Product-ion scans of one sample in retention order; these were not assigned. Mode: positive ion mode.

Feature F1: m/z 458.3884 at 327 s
mass_to_charge 130.0861, relInt 7; mass_to_charge 136.9269, relInt 6; mass_to_charge 145.1034, relInt 7; mass_to_charge 160.1112, relInt 7; mass_to_charge 170.0885, relInt 7; mass_to_charge 187.1252, relInt 6;
mass_to_charge 213.1615, relInt 6; mass_to_charge 230.1637, relInt 6; mass_to_charge 236.1595, relInt 7; mass_to_charge 256.1681, relInt 6; mass_to_charge 257.2268, relInt 6; mass_to_charge 340.1474, relInt 8;
mass_to_charge 359.1024, relInt 6; mass_to_charge 391.2532, relInt 6; mass_to_charge 439.7066, relInt 6; mass_to_charge 456.2684, relInt 7; mass_to_charge 456.7775, relInt 8; mass_to_charge 458.3820, relInt 100

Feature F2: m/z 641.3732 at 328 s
mass_to_charge 217.0759, relInt 5; mass_to_charge 218.0975, relInt 6; mass_to_charge 235.0537, relInt 5; mass_to_charge 268.0832, relInt 5; mass_to_charge 353.2280, relInt 5; mass_to_charge 362.2471, relInt 5;
mass_to_charge 368.2835, relInt 6; mass_to_charge 377.1630, relInt 5; mass_to_charge 386.2461, relInt 5; mass_to_charge 390.0691, relInt 6; mass_to_charge 504.3406, relInt 11; mass_to_charge 516.7903, relInt 7;
mass_to_charge 554.2797, relInt 7; mass_to_charge 566.3066, relInt 8; mass_to_charge 573.1902, relInt 6; mass_to_charge 597.3400, relInt 18; mass_to_charge 635.2864, relInt 5; mass_to_charge 641.3668, relInt 100

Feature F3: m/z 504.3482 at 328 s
mass_to_charge 104.1045, relInt 16; mass_to_charge 107.0856, relInt 7; mass_to_charge 132.1051, relInt 7; mass_to_charge 162.1373, relInt 7; mass_to_charge 195.0009, relInt 6; mass_to_charge 231.1400, relInt 7;
mass_to_charge 305.2691, relInt 6; mass_to_charge 342.0588, relInt 6; mass_to_charge 374.6587, relInt 7; mass_to_charge 377.2519, relInt 6; mass_to_charge 392.2301, relInt 7; mass_to_charge 400.1450, relInt 8;
mass_to_charge 417.8050, relInt 6; mass_to_charge 445.2662, relInt 30; mass_to_charge 446.2758, relInt 11; mass_to_charge 478.1516, relInt 7; mass_to_charge 501.8429, relInt 6; mass_to_charge 504.3436, relInt 100

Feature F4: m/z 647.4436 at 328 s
mass_to_charge 121.0646, relInt 20; mass_to_charge 133.1042, relInt 12; mass_to_charge 165.0916, relInt 12; mass_to_charge 175.0978, relInt 17; mass_to_charge 177.1131, relInt 50; mass_to_charge 209.1143, relInt 13;
mass_to_charge 221.1377, relInt 17; mass_to_charge 233.1888, relInt 30; mass_to_charge 263.1495, relInt 13; mass_to_charge 265.1634, relInt 17; mass_to_charge 277.2171, relInt 32; mass_to_charge 278.2169, relInt 17;
mass_to_charge 297.1678, relInt 16; mass_to_charge 321.2414, relInt 18; mass_to_charge 535.3073, relInt 34; mass_to_charge 581.3768, relInt 13; mass_to_charge 645.3559, relInt 12; mass_to_charge 647.4395, relInt 100

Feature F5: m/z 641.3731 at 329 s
mass_to_charge 200.1086, relInt 7; mass_to_charge 261.2352, relInt 7; mass_to_charge 334.1940, relInt 7; mass_to_charge 341.2455, relInt 9; mass_to_charge 368.1992, relInt 7; mass_to_charge 375.2462, relInt 7;
mass_to_charge 399.1659, relInt 8; mass_to_charge 458.2138, relInt 8; mass_to_charge 504.3504, relInt 14; mass_to_charge 529.6137, relInt 11; mass_to_charge 565.6149, relInt 8; mass_to_charge 567.3202, relInt 8;
mass_to_charge 597.3210, relInt 9; mass_to_charge 613.1740, relInt 7; mass_to_charge 623.7659, relInt 7; mass_to_charge 639.3957, relInt 11; mass_to_charge 639.7582, relInt 7; mass_to_charge 641.3679, relInt 100

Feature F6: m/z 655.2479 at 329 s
mass_to_charge 147.0638, relInt 10; mass_to_charge 265.2457, relInt 11; mass_to_charge 486.2143, relInt 11; mass_to_charge 502.2839, relInt 11; mass_to_charge 510.2246, relInt 15; mass_to_charge 523.2007, relInt 11;
mass_to_charge 524.1838, relInt 12; mass_to_charge 524.2192, relInt 11; mass_to_charge 525.2017, relInt 13; mass_to_charge 534.2205, relInt 13; mass_to_charge 539.2212, relInt 14; mass_to_charge 540.2373, relInt 24;
mass_to_charge 551.2242, relInt 15; mass_to_charge 553.1992, relInt 41; mass_to_charge 568.2300, relInt 45; mass_to_charge 569.2305, relInt 11; mass_to_charge 606.2350, relInt 12; mass_to_charge 655.2405, relInt 100

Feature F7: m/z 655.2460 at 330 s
mass_to_charge 104.1037, relInt 9; mass_to_charge 184.0759, relInt 10; mass_to_charge 366.2845, relInt 10; mass_to_charge 463.2065, relInt 10; mass_to_charge 509.2168, relInt 11; mass_to_charge 523.1873, relInt 14;
mass_to_charge 523.2163, relInt 15; mass_to_charge 524.1993, relInt 14; mass_to_charge 525.2347, relInt 14; mass_to_charge 539.2402, relInt 20; mass_to_charge 551.1863, relInt 12; mass_to_charge 551.2301, relInt 24;
mass_to_charge 553.2034, relInt 18; mass_to_charge 568.2307, relInt 23; mass_to_charge 569.2365, relInt 12; mass_to_charge 595.2153, relInt 11; mass_to_charge 614.9000, relInt 10; mass_to_charge 655.2402, relInt 100

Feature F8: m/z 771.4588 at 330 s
mass_to_charge 171.0657, relInt 6; mass_to_charge 209.0666, relInt 5; mass_to_charge 222.1248, relInt 7; mass_to_charge 268.8688, relInt 5; mass_to_charge 289.1814, relInt 5; mass_to_charge 291.1341, relInt 5;
mass_to_charge 395.1598, relInt 5; mass_to_charge 408.1545, relInt 5; mass_to_charge 481.1237, relInt 5; mass_to_charge 501.1337, relInt 5; mass_to_charge 503.0736, relInt 5; mass_to_charge 521.2378, relInt 5;
mass_to_charge 566.2966, relInt 5; mass_to_charge 678.2668, relInt 5; mass_to_charge 701.3492, relInt 5; mass_to_charge 768.4826, relInt 7; mass_to_charge 768.9626, relInt 5; mass_to_charge 771.4478, relInt 100

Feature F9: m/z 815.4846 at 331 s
mass_to_charge 103.0384, relInt 6; mass_to_charge 184.0747, relInt 5; mass_to_charge 205.0743, relInt 5; mass_to_charge 226.9500, relInt 5; mass_to_charge 253.1918, relInt 5; mass_to_charge 304.1918, relInt 5;
mass_to_charge 313.1112, relInt 6; mass_to_charge 347.2088, relInt 4; mass_to_charge 381.2592, relInt 4; mass_to_charge 417.0768, relInt 5; mass_to_charge 546.1097, relInt 7; mass_to_charge 605.0692, relInt 5;
mass_to_charge 683.3924, relInt 5; mass_to_charge 727.9343, relInt 5; mass_to_charge 757.4823, relInt 6; mass_to_charge 795.4965, relInt 5; mass_to_charge 812.6525, relInt 5; mass_to_charge 815.4755, relInt 100

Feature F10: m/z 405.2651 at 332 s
mass_to_charge 98.0950, relInt 3; mass_to_charge 104.1079, relInt 3; mass_to_charge 142.0580, relInt 3; mass_to_charge 170.1274, relInt 3; mass_to_charge 171.0589, relInt 3; mass_to_charge 175.0507, relInt 3;
mass_to_charge 184.0779, relInt 4; mass_to_charge 204.9320, relInt 3; mass_to_charge 230.0912, relInt 3; mass_to_charge 235.1391, relInt 3; mass_to_charge 278.1075, relInt 3; mass_to_charge 287.1579, relInt 3;
mass_to_charge 317.1392, relInt 6; mass_to_charge 319.1661, relInt 4; mass_to_charge 329.0874, relInt 4; mass_to_charge 384.7220, relInt 5; mass_to_charge 403.2439, relInt 3; mass_to_charge 405.2610, relInt 100

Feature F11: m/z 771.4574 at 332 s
mass_to_charge 159.0853, relInt 4; mass_to_charge 278.2204, relInt 4; mass_to_charge 309.1376, relInt 4; mass_to_charge 326.9175, relInt 4; mass_to_charge 369.4263, relInt 4; mass_to_charge 412.2180, relInt 4;
mass_to_charge 433.2037, relInt 4; mass_to_charge 449.2353, relInt 4; mass_to_charge 509.1499, relInt 4; mass_to_charge 530.2738, relInt 5; mass_to_charge 565.2272, relInt 5; mass_to_charge 597.7827, relInt 4;
mass_to_charge 670.3911, relInt 5; mass_to_charge 713.4358, relInt 9; mass_to_charge 724.2614, relInt 4; mass_to_charge 763.7512, relInt 5; mass_to_charge 769.4413, relInt 5; mass_to_charge 771.4499, relInt 100

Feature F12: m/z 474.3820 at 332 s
mass_to_charge 104.1038, relInt 6; mass_to_charge 133.0873, relInt 5; mass_to_charge 177.1089, relInt 6; mass_to_charge 236.1481, relInt 13; mass_to_charge 267.1943, relInt 6; mass_to_charge 277.2194, relInt 6;
mass_to_charge 278.2204, relInt 7; mass_to_charge 313.2841, relInt 5; mass_to_charge 321.2388, relInt 6; mass_to_charge 329.1272, relInt 5; mass_to_charge 344.9765, relInt 4; mass_to_charge 359.2042, relInt 15;
mass_to_charge 360.2090, relInt 8; mass_to_charge 411.7251, relInt 5; mass_to_charge 415.2134, relInt 4; mass_to_charge 471.3302, relInt 5; mass_to_charge 471.4400, relInt 4; mass_to_charge 474.3797, relInt 100

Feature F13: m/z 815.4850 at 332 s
mass_to_charge 114.1302, relInt 8; mass_to_charge 161.1081, relInt 7; mass_to_charge 226.9592, relInt 7; mass_to_charge 345.0172, relInt 6; mass_to_charge 369.2466, relInt 7; mass_to_charge 372.1550, relInt 8;
mass_to_charge 410.1436, relInt 8; mass_to_charge 427.2263, relInt 7; mass_to_charge 444.1205, relInt 7; mass_to_charge 561.4341, relInt 7; mass_to_charge 653.0818, relInt 7; mass_to_charge 662.2177, relInt 8;
mass_to_charge 738.8005, relInt 7; mass_to_charge 749.4141, relInt 7; mass_to_charge 761.7725, relInt 8; mass_to_charge 811.5643, relInt 7; mass_to_charge 813.5113, relInt 13; mass_to_charge 815.4745, relInt 100

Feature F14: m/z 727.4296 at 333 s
mass_to_charge 163.1499, relInt 4; mass_to_charge 181.0200, relInt 4; mass_to_charge 184.0703, relInt 5; mass_to_charge 257.0989, relInt 4; mass_to_charge 295.0115, relInt 4; mass_to_charge 350.9236, relInt 5;
mass_to_charge 414.1717, relInt 5; mass_to_charge 417.2964, relInt 5; mass_to_charge 496.3735, relInt 5; mass_to_charge 512.3791, relInt 4; mass_to_charge 520.7745, relInt 4; mass_to_charge 521.2589, relInt 5;
mass_to_charge 645.6312, relInt 6; mass_to_charge 686.4344, relInt 4; mass_to_charge 720.8851, relInt 4; mass_to_charge 723.4202, relInt 4; mass_to_charge 724.4664, relInt 5; mass_to_charge 727.4255, relInt 100

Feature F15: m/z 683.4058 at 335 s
mass_to_charge 104.1078, relInt 7; mass_to_charge 154.1290, relInt 6; mass_to_charge 196.9621, relInt 7; mass_to_charge 201.1007, relInt 8; mass_to_charge 317.8019, relInt 8; mass_to_charge 357.1468, relInt 7;
mass_to_charge 361.2395, relInt 23; mass_to_charge 362.2416, relInt 8; mass_to_charge 371.1647, relInt 7; mass_to_charge 389.2476, relInt 7; mass_to_charge 449.1252, relInt 6; mass_to_charge 507.3008, relInt 8;
mass_to_charge 562.1741, relInt 8; mass_to_charge 626.4377, relInt 8; mass_to_charge 680.2430, relInt 6; mass_to_charge 680.5182, relInt 8; mass_to_charge 681.4207, relInt 8; mass_to_charge 683.3965, relInt 100

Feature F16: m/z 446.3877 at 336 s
mass_to_charge 121.0653, relInt 8; mass_to_charge 133.0881, relInt 10; mass_to_charge 140.0770, relInt 7; mass_to_charge 142.0589, relInt 7; mass_to_charge 163.0710, relInt 7; mass_to_charge 214.1183, relInt 6;
mass_to_charge 215.0908, relInt 6; mass_to_charge 259.2061, relInt 6; mass_to_charge 272.1093, relInt 6; mass_to_charge 315.1807, relInt 12; mass_to_charge 337.1606, relInt 12; mass_to_charge 367.1497, relInt 7;
mass_to_charge 383.1462, relInt 8; mass_to_charge 384.1559, relInt 7; mass_to_charge 427.3059, relInt 11; mass_to_charge 428.3058, relInt 11; mass_to_charge 439.9608, relInt 7; mass_to_charge 446.3829, relInt 100

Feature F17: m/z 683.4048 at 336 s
mass_to_charge 133.0973, relInt 7; mass_to_charge 184.0740, relInt 8; mass_to_charge 226.9471, relInt 7; mass_to_charge 237.1452, relInt 7; mass_to_charge 294.2428, relInt 9; mass_to_charge 314.2215, relInt 9;
mass_to_charge 327.1584, relInt 10; mass_to_charge 361.2303, relInt 21; mass_to_charge 362.2374, relInt 12; mass_to_charge 415.2294, relInt 7; mass_to_charge 611.2913, relInt 8; mass_to_charge 617.3305, relInt 7;
mass_to_charge 625.4007, relInt 14; mass_to_charge 640.2112, relInt 8; mass_to_charge 645.1002, relInt 9; mass_to_charge 666.9270, relInt 7; mass_to_charge 679.5010, relInt 7; mass_to_charge 683.3962, relInt 100

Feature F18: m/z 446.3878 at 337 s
mass_to_charge 132.0684, relInt 7; mass_to_charge 144.1006, relInt 8; mass_to_charge 166.0967, relInt 4; mass_to_charge 179.0813, relInt 4; mass_to_charge 189.0549, relInt 6; mass_to_charge 194.1541, relInt 5;
mass_to_charge 215.1010, relInt 5; mass_to_charge 244.8849, relInt 4; mass_to_charge 316.8591, relInt 5; mass_to_charge 319.2265, relInt 5; mass_to_charge 337.1637, relInt 6; mass_to_charge 362.0992, relInt 5;
mass_to_charge 387.2220, relInt 5; mass_to_charge 394.6578, relInt 5; mass_to_charge 405.7900, relInt 5; mass_to_charge 426.1738, relInt 5; mass_to_charge 427.2979, relInt 7; mass_to_charge 446.3842, relInt 100

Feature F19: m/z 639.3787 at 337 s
mass_to_charge 104.1058, relInt 69; mass_to_charge 155.1141, relInt 87; mass_to_charge 172.8824, relInt 72; mass_to_charge 184.0748, relInt 73; mass_to_charge 260.1524, relInt 69; mass_to_charge 316.0165, relInt 77;
mass_to_charge 319.0843, relInt 69; mass_to_charge 319.1447, relInt 67; mass_to_charge 329.1163, relInt 84; mass_to_charge 347.1905, relInt 77; mass_to_charge 371.2302, relInt 100; mass_to_charge 372.2356, relInt 91;
mass_to_charge 380.3289, relInt 80; mass_to_charge 428.2264, relInt 69; mass_to_charge 430.2303, relInt 67; mass_to_charge 581.3589, relInt 78; mass_to_charge 591.8075, relInt 69; mass_to_charge 622.4744, relInt 77

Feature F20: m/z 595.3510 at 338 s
mass_to_charge 134.1050, relInt 7; mass_to_charge 184.0763, relInt 16; mass_to_charge 196.0834, relInt 7; mass_to_charge 245.1466, relInt 8; mass_to_charge 261.0424, relInt 8; mass_to_charge 262.9366, relInt 9;
mass_to_charge 295.1245, relInt 8; mass_to_charge 313.0797, relInt 7; mass_to_charge 321.2530, relInt 7; mass_to_charge 332.0474, relInt 7; mass_to_charge 372.9616, relInt 10; mass_to_charge 378.2111, relInt 9;
mass_to_charge 462.7154, relInt 7; mass_to_charge 533.3488, relInt 9; mass_to_charge 575.3649, relInt 7; mass_to_charge 593.3710, relInt 7; mass_to_charge 593.8475, relInt 8; mass_to_charge 595.3443, relInt 100

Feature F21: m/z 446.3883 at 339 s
mass_to_charge 158.9749, relInt 2; mass_to_charge 161.9776, relInt 2; mass_to_charge 165.1209, relInt 2; mass_to_charge 199.0964, relInt 3; mass_to_charge 267.9039, relInt 2; mass_to_charge 287.0399, relInt 2;
mass_to_charge 298.9697, relInt 2; mass_to_charge 351.6996, relInt 2; mass_to_charge 365.1658, relInt 2; mass_to_charge 380.1411, relInt 2; mass_to_charge 412.2300, relInt 2; mass_to_charge 419.2218, relInt 2;
mass_to_charge 421.2291, relInt 2; mass_to_charge 430.7456, relInt 3; mass_to_charge 435.2316, relInt 2; mass_to_charge 443.2587, relInt 2; mass_to_charge 444.2337, relInt 3; mass_to_charge 446.3835, relInt 100

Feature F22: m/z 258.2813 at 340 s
mass_to_charge 103.0707, relInt 5; mass_to_charge 116.0496, relInt 5; mass_to_charge 133.0491, relInt 5; mass_to_charge 146.0686, relInt 5; mass_to_charge 147.1169, relInt 8; mass_to_charge 165.0697, relInt 5;
mass_to_charge 170.9252, relInt 5; mass_to_charge 182.1706, relInt 5; mass_to_charge 183.0905, relInt 6; mass_to_charge 184.0072, relInt 5; mass_to_charge 197.0078, relInt 7; mass_to_charge 197.0935, relInt 5;
mass_to_charge 208.1956, relInt 5; mass_to_charge 220.1006, relInt 5; mass_to_charge 226.0665, relInt 5; mass_to_charge 256.2539, relInt 9; mass_to_charge 256.3001, relInt 5; mass_to_charge 258.2776, relInt 100

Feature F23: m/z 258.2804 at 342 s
mass_to_charge 108.0931, relInt 8; mass_to_charge 115.0592, relInt 8; mass_to_charge 128.8768, relInt 7; mass_to_charge 131.0140, relInt 7; mass_to_charge 133.0975, relInt 9; mass_to_charge 177.0312, relInt 9;
mass_to_charge 180.9587, relInt 8; mass_to_charge 187.1497, relInt 8; mass_to_charge 195.1122, relInt 11; mass_to_charge 196.1115, relInt 10; mass_to_charge 197.0965, relInt 8; mass_to_charge 207.1773, relInt 8;
mass_to_charge 214.8882, relInt 8; mass_to_charge 215.0884, relInt 8; mass_to_charge 233.0351, relInt 9; mass_to_charge 237.0413, relInt 8; mass_to_charge 244.2346, relInt 10; mass_to_charge 258.2802, relInt 100

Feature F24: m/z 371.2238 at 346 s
mass_to_charge 124.0759, relInt 6; mass_to_charge 171.1205, relInt 7; mass_to_charge 207.1145, relInt 7; mass_to_charge 249.1138, relInt 7; mass_to_charge 297.1843, relInt 8; mass_to_charge 298.3162, relInt 7;
mass_to_charge 302.6770, relInt 7; mass_to_charge 323.0927, relInt 7; mass_to_charge 333.2924, relInt 6; mass_to_charge 338.1827, relInt 8; mass_to_charge 341.6686, relInt 8; mass_to_charge 353.1718, relInt 6;
mass_to_charge 353.2540, relInt 6; mass_to_charge 358.1374, relInt 7; mass_to_charge 362.7092, relInt 6; mass_to_charge 365.6984, relInt 8; mass_to_charge 369.2025, relInt 11; mass_to_charge 371.2189, relInt 100

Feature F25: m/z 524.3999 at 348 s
mass_to_charge 104.1061, relInt 4; mass_to_charge 159.1178, relInt 3; mass_to_charge 175.1505, relInt 3; mass_to_charge 184.0737, relInt 15; mass_to_charge 185.0684, relInt 3; mass_to_charge 236.1542, relInt 4;
mass_to_charge 263.2398, relInt 3; mass_to_charge 377.9747, relInt 3; mass_to_charge 415.1482, relInt 3; mass_to_charge 443.1585, relInt 4; mass_to_charge 486.9164, relInt 3; mass_to_charge 497.7089, relInt 3;
mass_to_charge 497.7799, relInt 3; mass_to_charge 510.2753, relInt 3; mass_to_charge 518.3835, relInt 3; mass_to_charge 522.2805, relInt 5; mass_to_charge 522.3557, relInt 40; mass_to_charge 524.3932, relInt 100

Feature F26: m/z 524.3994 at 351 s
mass_to_charge 94.0706, relInt 4; mass_to_charge 95.0840, relInt 4; mass_to_charge 104.1044, relInt 5; mass_to_charge 107.0835, relInt 4; mass_to_charge 119.0880, relInt 5; mass_to_charge 163.1499, relInt 4;
mass_to_charge 184.0694, relInt 11; mass_to_charge 218.1416, relInt 4; mass_to_charge 236.1475, relInt 16; mass_to_charge 309.2180, relInt 4; mass_to_charge 330.1497, relInt 4; mass_to_charge 425.1678, relInt 5;
mass_to_charge 454.0612, relInt 5; mass_to_charge 488.2485, relInt 5; mass_to_charge 514.5982, relInt 4; mass_to_charge 521.3109, relInt 5; mass_to_charge 522.3556, relInt 9; mass_to_charge 524.3923, relInt 100

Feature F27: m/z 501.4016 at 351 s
mass_to_charge 121.1011, relInt 26; mass_to_charge 123.0693, relInt 30; mass_to_charge 141.1628, relInt 31; mass_to_charge 144.0978, relInt 24; mass_to_charge 162.1102, relInt 38; mass_to_charge 205.0830, relInt 24;
mass_to_charge 218.1357, relInt 52; mass_to_charge 222.0953, relInt 33; mass_to_charge 236.1514, relInt 100; mass_to_charge 237.1551, relInt 24; mass_to_charge 240.9517, relInt 26; mass_to_charge 267.0511, relInt 25;
mass_to_charge 332.9946, relInt 24; mass_to_charge 385.2062, relInt 25; mass_to_charge 399.1223, relInt 24; mass_to_charge 401.1527, relInt 27; mass_to_charge 468.7370, relInt 27; mass_to_charge 501.3992, relInt 69

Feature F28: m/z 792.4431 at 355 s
mass_to_charge 176.1031, relInt 2; mass_to_charge 221.1386, relInt 4; mass_to_charge 235.1302, relInt 2; mass_to_charge 331.0693, relInt 2; mass_to_charge 439.0229, relInt 2; mass_to_charge 440.9850, relInt 2;
mass_to_charge 466.2074, relInt 2; mass_to_charge 467.2522, relInt 2; mass_to_charge 532.3370, relInt 2; mass_to_charge 549.2780, relInt 2; mass_to_charge 550.2850, relInt 3; mass_to_charge 581.3160, relInt 3;
mass_to_charge 582.3073, relInt 3; mass_to_charge 618.0390, relInt 2; mass_to_charge 681.1895, relInt 2; mass_to_charge 780.5086, relInt 2; mass_to_charge 789.5421, relInt 3; mass_to_charge 792.4338, relInt 100

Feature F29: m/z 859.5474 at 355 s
mass_to_charge 101.0582, relInt 11; mass_to_charge 133.0562, relInt 10; mass_to_charge 135.0818, relInt 10; mass_to_charge 189.0852, relInt 10; mass_to_charge 317.2493, relInt 9; mass_to_charge 420.0826, relInt 9;
mass_to_charge 443.1065, relInt 10; mass_to_charge 453.2225, relInt 9; mass_to_charge 488.1435, relInt 9; mass_to_charge 513.3445, relInt 9; mass_to_charge 573.4385, relInt 10; mass_to_charge 625.3237, relInt 11;
mass_to_charge 715.2225, relInt 10; mass_to_charge 716.4899, relInt 9; mass_to_charge 792.4304, relInt 9; mass_to_charge 818.9810, relInt 10; mass_to_charge 856.5956, relInt 12; mass_to_charge 859.5411, relInt 100

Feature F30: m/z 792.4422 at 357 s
mass_to_charge 135.1233, relInt 2; mass_to_charge 177.1119, relInt 2; mass_to_charge 226.9472, relInt 2; mass_to_charge 291.2294, relInt 2; mass_to_charge 317.1957, relInt 2; mass_to_charge 361.2476, relInt 2;
mass_to_charge 393.2569, relInt 2; mass_to_charge 396.1656, relInt 2; mass_to_charge 438.2511, relInt 2; mass_to_charge 549.2806, relInt 3; mass_to_charge 581.3085, relInt 5; mass_to_charge 582.3190, relInt 3;
mass_to_charge 631.2443, relInt 2; mass_to_charge 677.8008, relInt 2; mass_to_charge 731.5745, relInt 2; mass_to_charge 790.4484, relInt 3; mass_to_charge 790.5298, relInt 2; mass_to_charge 792.4349, relInt 100

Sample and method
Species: Cyanobacteria
MS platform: maXis
Preparation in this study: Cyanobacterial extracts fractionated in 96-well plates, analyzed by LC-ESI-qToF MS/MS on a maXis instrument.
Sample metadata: method: LC-ESI-qToF MS/MS, maXis
Title: Cyanobacteria
